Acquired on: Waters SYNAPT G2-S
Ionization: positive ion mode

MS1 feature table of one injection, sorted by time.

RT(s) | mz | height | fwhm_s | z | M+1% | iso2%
268 | 176.004 | 6.1e2 | 24 | - | - | -
268 | 234.940 | 5.8e2 | 20 | - | - | -
268 | 137.251 | 5.4e2 | 20 | - | - | -
268 | 293.225 | 5.0e2 | 52 | - | - | -
268 | 152.063 | 4.5e2 | 37 | - | - | -
273 | 181.010 | 9.2e2 | 20 | - | - | -
273 | 781.155 | 9.0e2 | 24 | - | - | -
273 | 780.137 | 7.7e2 | 37 | - | - | -
273 | 583.326 | 7.1e2 | 37 | - | - | -
273 | 219.036 | 6.7e2 | 24 | - | - | -
273 | 137.174 | 5.5e2 | 28 | - | - | -
273 | 250.914 | 5.4e2 | 25 | - | - | -
273 | 137.306 | 4.9e2 | 20 | - | - | -
273 | 643.282 | 4.6e2 | 17 | - | - | -
273 | 137.351 | 4.0e2 | 28 | - | - | -
273 | 439.193 | 3.8e2 | 37 | - | - | -
273 | 717.364 | 3.7e2 | 32 | - | - | -
273 | 666.386 | 3.6e2 | 25 | - | - | -
273 | 137.344 | 3.4e2 | 40 | - | - | -
273 | 568.344 | 3.0e2 | 32 | - | - | -
273 | 362.368 | 2.9e2 | 32 | - | - | -
277 | 100.076 | 7.7e2 | 89 | - | - | -
277 | 192.139 | 6.7e2 | 90 | - | - | -
277 | 137.314 | 5.9e2 | 28 | - | - | -
277 | 137.286 | 5.2e2 | 20 | - | - | -
277 | 296.295 | 5.0e2 | 57 | - | - | -
277 | 115.054 | 4.6e2 | 32 | - | - | -
277 | 555.246 | 4.3e2 | 25 | - | - | -
277 | 132.080 | 4.0e2 | 28 | - | - | -
277 | 173.075 | 3.5e2 | 24 | - | - | -
277 | 410.186 | 2.9e2 | 32 | - | - | -
282 | 268.262 | 9.4e2 | 72 | - | - | -
282 | 176.999 | 6.4e2 | 28 | - | - | -
282 | 759.573 | 6.2e2 | 17 | - | - | -
282 | 228.101 | 4.9e2 | 28 | - | - | -
282 | 372.065 | 4.5e2 | 52 | - | - | -
282 | 371.326 | 4.0e2 | 37 | - | - | -
282 | 101.108 | 3.8e2 | 20 | - | - | -
282 | 427.387 | 3.6e2 | 44 | - | - | -
282 | 174.089 | 2.6e2 | 49 | - | - | -
285 | 343.295 | 7.8e2 | 49 | - | - | -
285 | 664.458 | 6.2e2 | 20 | - | - | -
285 | 292.193 | 4.6e2 | 40 | - | - | -
285 | 796.734 | 3.3e2 | 40 | - | - | -
285 | 151.096 | 3.1e2 | 73 | - | - | -
290 | 688.207 | 1.0e3 | 15 | - | - | -
290 | 391.283 | 9.3e2 | 32 | - | - | -
290 | 206.118 | 6.4e2 | 52 | - | - | -
290 | 166.072 | 5.6e2 | 17 | - | - | -
290 | 252.170 | 3.9e2 | 65 | - | - | -
290 | 332.239 | 3.6e2 | 40 | - | - | -
290 | 149.045 | 3.6e2 | 24 | - | - | -
290 | 267.999 | 3.5e2 | 28 | - | - | -
290 | 268.978 | 3.2e2 | 52 | - | - | -
293 | 466.981 | 9.5e2 | 20 | - | - | -
293 | 358.979 | 8.8e2 | 20 | - | - | -
293 | 416.037 | 7.7e2 | 25 | - | - | -
293 | 342.017 | 6.4e2 | 154 | - | - | -
293 | 195.121 | 5.9e2 | 224 | - | - | -
293 | 411.981 | 5.8e2 | 20 | - | - | -
293 | 464.982 | 5.6e2 | 20 | - | - | -
293 | 378.148 | 5.6e2 | 24 | - | - | -
293 | 431.276 | 5.1e2 | 61 | - | - | -
293 | 354.285 | 4.7e2 | 101 | - | - | -
293 | 173.043 | 3.0e2 | 20 | - | - | -
297 | 177.043 | 1.2e3 | 15 | - | - | -
297 | 342.043 | 1.1e3 | 15 | - | - | -
297 | 503.049 | 1.0e3 | 15 | - | - | -
297 | 373.275 | 1.0e3 | 82 | - | - | -
297 | 450.046 | 1.0e3 | 17 | - | - | -
297 | 283.048 | 8.6e2 | 45 | - | - | -
297 | 179.040 | 8.5e2 | 15 | - | - | -
297 | 285.047 | 8.4e2 | 15 | - | - | -
297 | 389.055 | 7.7e2 | 15 | - | - | -
297 | 217.068 | 5.9e2 | 28 | - | - | -
297 | 395.046 | 5.6e2 | 15 | - | - | -
297 | 413.979 | 5.4e2 | 17 | - | - | -
297 | 517.988 | 5.3e2 | 20 | - | - | -
297 | 604.293 | 3.9e2 | 40 | - | - | -
297 | 187.126 | 3.1e2 | 28 | - | - | -
302 | 357.067 | 7.9e2 | 196 | - | - | -
302 | 207.032 | 7.4e2 | 147 | - | - | -
302 | 360.976 | 6.7e2 | 20 | - | - | -
302 | 343.015 | 5.5e2 | 48 | - | - | -
302 | 430.087 | 5.0e2 | 57 | - | - | -
302 | 371.101 | 3.2e2 | 40 | - | - | -
302 | 400.982 | 3.2e2 | 40 | - | - | -
302 | 254.140 | 2.1e2 | 37 | - | - | -
305 | 416.035 | 8.2e2 | 65 | - | - | -
305 | 305.154 | 6.5e2 | 77 | - | - | -
305 | 172.097 | 4.7e2 | 28 | - | - | -
305 | 291.993 | 2.6e2 | 32 | - | - | -
305 | 167.034 | 2.3e2 | 41 | - | - | -
310 | 177.110 | 6.8e2 | 32 | - | - | -
310 | 415.252 | 5.2e2 | 78 | - | - | -
310 | 663.463 | 5.0e2 | 25 | - | - | -
310 | 556.438 | 3.7e2 | 44 | - | - | -
310 | 103.076 | 3.4e2 | 40 | - | - | -
310 | 170.117 | 2.6e2 | 41 | - | - | -
313 | 326.965 | 6.0e2 | 178 | - | - | -
313 | 417.032 | 5.4e2 | 93 | - | - | -
313 | 311.202 | 4.6e2 | 68 | - | - | -
313 | 432.278 | 4.5e2 | 93 | - | - | -
313 | 212.163 | 3.7e2 | 37 | - | - | -
318 | 218.988 | 1.2e3 | 15 | - | - | -
318 | 596.298 | 1.1e3 | 85 | - | - | -
318 | 565.309 | 1.0e3 | 33 | - | - | -
318 | 195.185 | 6.0e2 | 102 | - | - | -
318 | 270.938 | 5.2e2 | 15 | - | - | -
318 | 305.184 | 4.0e2 | 61 | - | - | -
318 | 760.572 | 3.3e2 | 25 | - | - | -
322 | 570.275 | 8.6e2 | 35 | - | - | -
322 | 160.134 | 7.5e2 | 20 | - | - | -
322 | 357.063 | 7.0e2 | 32 | - | - | -
322 | 707.129 | 6.6e2 | 90 | - | - | -
322 | 125.108 | 6.5e2 | 102 | - | - | -
322 | 369.383 | 6.0e2 | 158 | - | - | -
322 | 125.071 | 5.6e2 | 102 | - | - | -
322 | 503.103 | 5.5e2 | 48 | - | - | -
322 | 297.216 | 4.7e2 | 77 | - | - | -
322 | 149.060 | 4.5e2 | 93 | - | - | -
322 | 236.961 | 4.4e2 | 24 | - | - | -
322 | 487.502 | 3.9e2 | 28 | - | - | -
322 | 342.303 | 3.8e2 | 32 | - | - | -
322 | 224.164 | 2.8e2 | 52 | - | - | -
322 | 199.147 | 1.9e2 | 25 | - | - | -
325 | 409.182 | 8.5e2 | 85 | - | - | -
325 | 763.221 | 6.6e2 | 73 | - | - | -
325 | 221.084 | 6.3e2 | 85 | - | - | -
325 | 328.208 | 4.6e2 | 45 | - | - | -
325 | 286.310 | 4.5e2 | 167 | - | - | -
325 | 176.107 | 4.4e2 | 45 | - | - | -
325 | 174.148 | 3.8e2 | 33 | - | - | -
325 | 541.259 | 3.7e2 | 44 | - | - | -
325 | 324.985 | 3.2e2 | 73 | - | - | -
325 | 330.226 | 3.1e2 | 28 | - | - | -
325 | 102.092 | 2.8e2 | 73 | - | - | -
330 | 326.378 | 9.9e2 | 60 | - | - | -
330 | 114.893 | 8.9e2 | 37 | - | - | -
330 | 824.761 | 3.8e2 | 37 | - | - | -
330 | 236.090 | 3.7e2 | 20 | - | - | -
330 | 601.329 | 3.6e2 | 41 | - | - | -
330 | 225.196 | 3.6e2 | 25 | - | - | -
330 | 652.399 | 3.0e2 | 41 | - | - | -
330 | 564.356 | 2.8e2 | 15 | - | - | -
333 | 365.156 | 1.1e3 | 105 | - | - | -
333 | 699.368 | 8.4e2 | 28 | 1 | 36 | -
333 | 331.207 | 8.4e2 | 97 | - | - | -
333 | 664.452 | 7.6e2 | 45 | - | - | -
333 | 621.295 | 5.8e2 | 44 | - | - | -
333 | 210.156 | 5.4e2 | 40 | - | - | -
333 | 613.174 | 5.3e2 | 64 | - | - | -
333 | 242.283 | 5.3e2 | 45 | - | - | -
333 | 388.393 | 4.6e2 | 167 | - | - | -
333 | 225.160 | 3.9e2 | 37 | - | - | -
333 | 237.078 | 3.7e2 | 57 | - | - | -
333 | 343.015 | 3.1e2 | 28 | - | - | -
333 | 175.133 | 3.0e2 | 37 | - | - | -
333 | 181.133 | 2.5e2 | 57 | - | - | -
338 | 737.322 | 5.5e2 | 17 | - | - | -
338 | 129.102 | 3.1e2 | 33 | - | - | -
338 | 477.295 | 2.7e2 | 57 | - | - | -
342 | 304.210 | 7.0e2 | 28 | - | - | -
342 | 166.032 | 6.3e2 | 15 | - | - | -
342 | 453.207 | 6.1e2 | 65 | - | - | -
342 | 194.117 | 5.5e2 | 90 | - | - | -
342 | 459.478 | 5.4e2 | 45 | - | - | -
342 | 225.067 | 5.0e2 | 15 | - | - | -
342 | 228.101 | 4.1e2 | 48 | - | - | -
342 | 413.262 | 3.8e2 | 44 | - | - | -
342 | 121.040 | 3.8e2 | 72 | - | - | -
342 | 237.162 | 3.4e2 | 28 | - | - | -
342 | 166.159 | 3.2e2 | 45 | - | - | -
342 | 135.119 | 3.2e2 | 41 | - | - | -
342 | 239.178 | 3.1e2 | 20 | - | - | -
342 | 281.185 | 2.8e2 | 37 | - | - | -
342 | 693.173 | 2.5e2 | 37 | - | - | -
347 | 779.137 | 1.1e3 | 53 | - | - | -
347 | 781.144 | 1.0e3 | 77 | 1 | 51 | -
347 | 277.104 | 9.6e2 | 85 | - | - | -
347 | 271.074 | 8.1e2 | 20 | - | - | -
347 | 327.201 | 6.3e2 | 88 | - | - | -
347 | 295.074 | 6.3e2 | 15 | - | - | -
347 | 116.107 | 5.8e2 | 20 | - | - | -
347 | 142.035 | 5.3e2 | 48 | - | - | -
347 | 309.188 | 5.3e2 | 48 | - | - | -
347 | 425.326 | 5.2e2 | 25 | - | - | -
347 | 426.319 | 4.7e2 | 20 | - | - | -
347 | 280.099 | 4.7e2 | 52 | - | - | -
347 | 195.157 | 4.5e2 | 40 | - | - | -
347 | 447.248 | 4.5e2 | 37 | - | - | -
347 | 445.291 | 3.4e2 | 28 | - | - | -
347 | 170.166 | 3.3e2 | 32 | - | - | -
347 | 567.326 | 3.1e2 | 48 | - | - | -
350 | 780.147 | 1.1e3 | 72 | - | - | -
350 | 373.271 | 9.2e2 | 45 | - | - | -
350 | 688.188 | 7.3e2 | 37 | - | - | -
350 | 282.053 | 5.5e2 | 37 | - | - | -
350 | 310.221 | 5.0e2 | 65 | - | - | -
350 | 349.182 | 4.5e2 | 68 | - | - | -
350 | 457.269 | 4.3e2 | 68 | - | - | -
350 | 223.216 | 4.2e2 | 61 | - | - | -
350 | 629.307 | 3.9e2 | 40 | - | - | -
350 | 153.138 | 3.7e2 | 44 | - | - | -
350 | 459.277 | 3.1e2 | 72 | - | - | -
354 | 321.130 | 1.1e3 | 81 | - | - | -
354 | 226.143 | 7.9e2 | 88 | - | - | -
354 | 140.002 | 5.7e2 | 97 | - | - | -
354 | 395.166 | 5.0e2 | 80 | - | - | -
354 | 351.097 | 4.4e2 | 48 | - | - | -
354 | 497.232 | 4.2e2 | 48 | - | - | -
354 | 375.212 | 4.1e2 | 48 | - | - | -
354 | 366.159 | 3.9e2 | 25 | - | - | -
354 | 546.273 | 3.9e2 | 28 | - | - | -
354 | 577.367 | 3.7e2 | 60 | - | - | -
354 | 139.915 | 2.6e2 | 28 | - | - | -
358 | 659.250 | 1.1e3 | 40 | - | - | -
358 | 705.129 | 1.1e3 | 72 | 1 | 72 | -
358 | 179.035 | 1.0e3 | 24 | - | - | -
358 | 623.308 | 8.9e2 | 40 | - | - | -
358 | 120.982 | 7.3e2 | 20 | - | - | -
358 | 612.170 | 6.8e2 | 25 | - | - | -
358 | 752.230 | 6.5e2 | 37 | - | - | -
358 | 677.244 | 5.5e2 | 45 | - | - | -
358 | 483.218 | 5.1e2 | 57 | - | - | -
358 | 289.141 | 4.4e2 | 57 | - | - | -
358 | 129.055 | 4.3e2 | 20 | - | - | -
358 | 125.025 | 4.0e2 | 57 | - | - | -
358 | 147.065 | 3.2e2 | 17 | - | - | -
362 | 182.190 | 1.2e3 | 77 | - | - | -
362 | 681.236 | 1.0e3 | 13 | - | - | -
362 | 146.117 | 1.0e3 | 20 | - | - | -
362 | 176.875 | 9.3e2 | 25 | - | - | -
362 | 608.233 | 9.3e2 | 13 | - | - | -
362 | 697.211 | 9.2e2 | 24 | - | - | -
362 | 231.085 | 7.3e2 | 28 | - | - | -
362 | 181.034 | 5.8e2 | 20 | - | - | -
362 | 582.309 | 5.7e2 | 64 | - | - | -
362 | 203.180 | 5.5e2 | 28 | - | - | -
362 | 645.298 | 4.2e2 | 20 | - | - | -
362 | 105.034 | 4.0e2 | 33 | - | - | -
362 | 149.096 | 3.5e2 | 45 | - | - | -
362 | 325.211 | 3.1e2 | 60 | - | - | -
362 | 568.265 | 3.1e2 | 28 | - | - | -
362 | 154.123 | 3.0e2 | 57 | - | - | -
367 | 269.226 | 1.0e3 | 21 | - | - | -
367 | 287.236 | 6.0e2 | 25 | - | - | -
367 | 723.511 | 5.3e2 | 32 | - | - | -
367 | 751.562 | 4.1e2 | 33 | - | - | -
367 | 266.196 | 3.6e2 | 52 | - | - | -
370 | 229.154 | 1.0e3 | 61 | - | - | -
370 | 224.128 | 9.9e2 | 105 | - | - | -
370 | 726.222 | 9.5e2 | 21 | 1 | 54 | -
370 | 261.128 | 8.7e2 | 37 | - | - | -
370 | 237.195 | 5.8e2 | 40 | - | - | -
370 | 139.123 | 5.7e2 | 61 | - | - | -
370 | 775.365 | 4.6e2 | 25 | - | - | -
370 | 487.506 | 3.9e2 | 40 | - | - | -
370 | 347.181 | 3.7e2 | 65 | - | - | -
370 | 265.112 | 2.6e2 | 45 | - | - | -
375 | 219.036 | 9.1e2 | 20 | - | - | -
375 | 137.322 | 8.3e2 | 20 | - | - | -
375 | 343.293 | 7.3e2 | 45 | - | - | -
375 | 135.066 | 7.1e2 | 25 | - | - | -
375 | 137.299 | 7.0e2 | 20 | - | - | -
375 | 581.129 | 6.9e2 | 20 | - | - | -
375 | 137.331 | 5.9e2 | 15 | - | - | -
375 | 726.231 | 5.8e2 | 28 | - | - | -
375 | 324.324 | 4.5e2 | 85 | - | - | -
375 | 155.010 | 4.3e2 | 40 | - | - | -
375 | 137.193 | 4.2e2 | 17 | - | - | -
375 | 637.272 | 3.5e2 | 44 | - | - | -
378 | 511.213 | 1.0e3 | 24 | - | - | -
378 | 339.288 | 9.0e2 | 44 | - | - | -
378 | 622.363 | 8.6e2 | 24 | - | - | -
378 | 555.236 | 8.4e2 | 24 | - | - | -
378 | 687.318 | 8.0e2 | 28 | - | - | -
378 | 599.266 | 7.9e2 | 32 | - | - | -
378 | 498.278 | 7.6e2 | 25 | - | - | -
378 | 367.054 | 7.3e2 | 20 | - | - | -
378 | 731.343 | 6.9e2 | 28 | - | - | -
378 | 486.496 | 5.3e2 | 61 | - | - | -
378 | 176.128 | 4.5e2 | 81 | - | - | -
378 | 117.103 | 3.5e2 | 28 | - | - | -
378 | 290.195 | 3.4e2 | 15 | - | - | -
378 | 629.312 | 3.3e2 | 33 | - | - | -
382 | 619.085 | 1.0e3 | 15 | - | - | -
382 | 610.367 | 1.0e3 | 12 | - | - | -
382 | 178.144 | 9.5e2 | 100 | - | - | -
382 | 578.335 | 7.8e2 | 25 | - | - | -
382 | 304.131 | 6.9e2 | 20 | - | - | -
382 | 357.011 | 6.8e2 | 24 | - | - | -
382 | 611.259 | 5.7e2 | 32 | - | - | -
382 | 170.136 | 5.0e2 | 105 | - | - | -
382 | 191.055 | 4.6e2 | 158 | - | - | -
382 | 194.120 | 4.1e2 | 28 | - | - | -
382 | 137.170 | 3.6e2 | 17 | - | - | -
382 | 693.177 | 3.4e2 | 28 | - | - | -
382 | 197.128 | 3.0e2 | 33 | - | - | -
387 | 758.566 | 1.2e3 | 20 | - | - | -
387 | 429.235 | 8.8e2 | 37 | - | - | -
387 | 490.283 | 8.7e2 | 20 | - | - | -
387 | 116.071 | 8.3e2 | 48 | - | - | -
387 | 446.259 | 7.1e2 | 20 | - | - | -
387 | 399.251 | 7.1e2 | 25 | - | - | -
387 | 534.309 | 7.0e2 | 20 | - | - | -
387 | 111.092 | 6.4e2 | 28 | - | - | -
387 | 118.123 | 5.4e2 | 15 | - | - | -
387 | 652.383 | 5.3e2 | 40 | - | - | -
387 | 371.326 | 5.2e2 | 73 | - | - | -
387 | 346.996 | 4.9e2 | 32 | - | - | -
387 | 195.157 | 4.1e2 | 44 | - | - | -
387 | 187.126 | 4.0e2 | 88 | - | - | -
387 | 280.096 | 3.6e2 | 152 | - | - | -
387 | 211.145 | 2.6e2 | 44 | - | - | -
387 | 518.316 | 2.3e2 | 20 | - | - | -
390 | 806.563 | 9.9e2 | 68 | 1 | 51 | -
390 | 283.120 | 8.3e2 | 45 | - | - | -
390 | 126.024 | 7.4e2 | 40 | - | - | -
390 | 222.170 | 7.1e2 | 60 | - | - | -
390 | 402.233 | 7.0e2 | 21 | - | - | -
390 | 129.102 | 5.6e2 | 17 | - | - | -
390 | 192.102 | 4.4e2 | 48 | - | - | -
390 | 808.580 | 4.3e2 | 32 | - | - | -
390 | 327.078 | 4.0e2 | 37 | - | - | -
390 | 556.441 | 3.3e2 | 25 | - | - | -
395 | 261.130 | 7.8e2 | 37 | - | - | -
395 | 256.099 | 7.8e2 | 20 | - | - | -
395 | 297.153 | 7.8e2 | 17 | - | - | -
395 | 669.329 | 6.0e2 | 24 | - | - | -
395 | 415.252 | 5.4e2 | 61 | - | - | -
395 | 304.210 | 4.2e2 | 32 | - | - | -
395 | 368.426 | 4.1e2 | 45 | - | - | -
395 | 759.558 | 3.5e2 | 40 | - | - | -
395 | 176.107 | 3.1e2 | 28 | - | - | -
395 | 363.309 | 3.0e2 | 37 | - | - | -
398 | 547.354 | 1.0e3 | 17 | - | - | -
398 | 462.265 | 9.1e2 | 12 | - | - | -
398 | 667.313 | 8.7e2 | 25 | - | - | -
398 | 102.055 | 6.0e2 | 15 | - | - | -
398 | 177.112 | 5.6e2 | 105 | - | - | -
398 | 763.210 | 5.3e2 | 40 | 1 | 60 | -
398 | 371.224 | 5.1e2 | 40 | - | - | -
398 | 648.339 | 4.0e2 | 25 | - | - | -
403 | 132.081 | 1.0e3 | 20 | - | - | -
403 | 143.073 | 8.0e2 | 20 | - | - | -
403 | 115.054 | 7.4e2 | 12 | - | - | -
403 | 523.356 | 4.6e2 | 28 | - | - | -
403 | 357.066 | 4.3e2 | 48 | - | - | -
407 | 782.561 | 1.0e3 | 25 | - | - | -
407 | 252.171 | 9.3e2 | 20 | - | - | -
407 | 663.455 | 7.8e2 | 41 | - | - | -
407 | 333.066 | 7.6e2 | 20 | - | - | -
407 | 265.036 | 7.0e2 | 17 | - | - | -
407 | 283.174 | 5.9e2 | 57 | - | - | -
407 | 230.138 | 5.5e2 | 20 | - | - | -
407 | 249.061 | 5.3e2 | 20 | - | - | -
407 | 524.367 | 5.1e2 | 45 | - | - | -
407 | 613.181 | 4.8e2 | 40 | - | - | -
407 | 160.076 | 3.9e2 | 17 | - | - | -
407 | 810.750 | 3.2e2 | 32 | - | - | -
407 | 375.215 | 2.9e2 | 28 | - | - | -
407 | 564.357 | 2.8e2 | 32 | - | - | -
410 | 112.896 | 1.1e3 | 23 | - | - | -
410 | 276.180 | 1.1e3 | 17 | - | - | -
410 | 786.598 | 8.5e2 | 20 | - | - | -
410 | 255.091 | 7.0e2 | 12 | - | - | -
410 | 204.113 | 5.6e2 | 33 | - | - | -
410 | 615.401 | 5.1e2 | 57 | - | - | -
415 | 496.339 | 1.2e3 | 48 | - | - | -
415 | 144.066 | 1.0e3 | 16 | - | - | -
415 | 126.055 | 9.3e2 | 16 | - | - | -
415 | 514.332 | 7.6e2 | 17 | - | - | -
415 | 168.065 | 6.8e2 | 20 | - | - | -
415 | 520.333 | 6.0e2 | 60 | - | - | -
415 | 226.068 | 5.0e2 | 13 | - | - | -
415 | 375.210 | 2.5e2 | 51 | - | - | -
418 | 310.198 | 4.4e2 | 51 | - | - | -
423 | 483.222 | 5.0e2 | 24 | - | - | -
423 | 178.875 | 3.5e2 | 33 | - | - | -
423 | 334.332 | 3.4e2 | 36 | - | - | -
423 | 497.233 | 3.4e2 | 48 | - | - | -
423 | 144.928 | 2.6e2 | 60 | - | - | -
427 | 527.245 | 3.5e2 | 79 | - | - | -
427 | 162.900 | 3.3e2 | 36 | - | - | -
427 | 104.322 | 2.9e2 | 16 | - | - | -
427 | 104.301 | 2.3e2 | 16 | - | - | -
431 | 183.063 | 8.6e2 | 20 | - | - | -
431 | 118.327 | 7.1e2 | 25 | - | - | -
431 | 105.104 | 3.7e2 | 28 | - | - | -
431 | 148.113 | 2.6e2 | 24 | - | - | -
431 | 118.359 | 2.4e2 | 28 | - | - | -
435 | 235.031 | 1.1e3 | 16 | - | - | -
435 | 202.108 | 1.0e3 | 12 | - | - | -
435 | 118.299 | 9.5e2 | 16 | - | - | -
435 | 360.010 | 8.7e2 | 15 | - | - | -
435 | 212.979 | 7.3e2 | 16 | - | - | -
435 | 344.035 | 7.0e2 | 12 | - | - | -
435 | 197.004 | 3.3e2 | 20 | - | - | -
435 | 230.950 | 3.2e2 | 25 | - | - | -
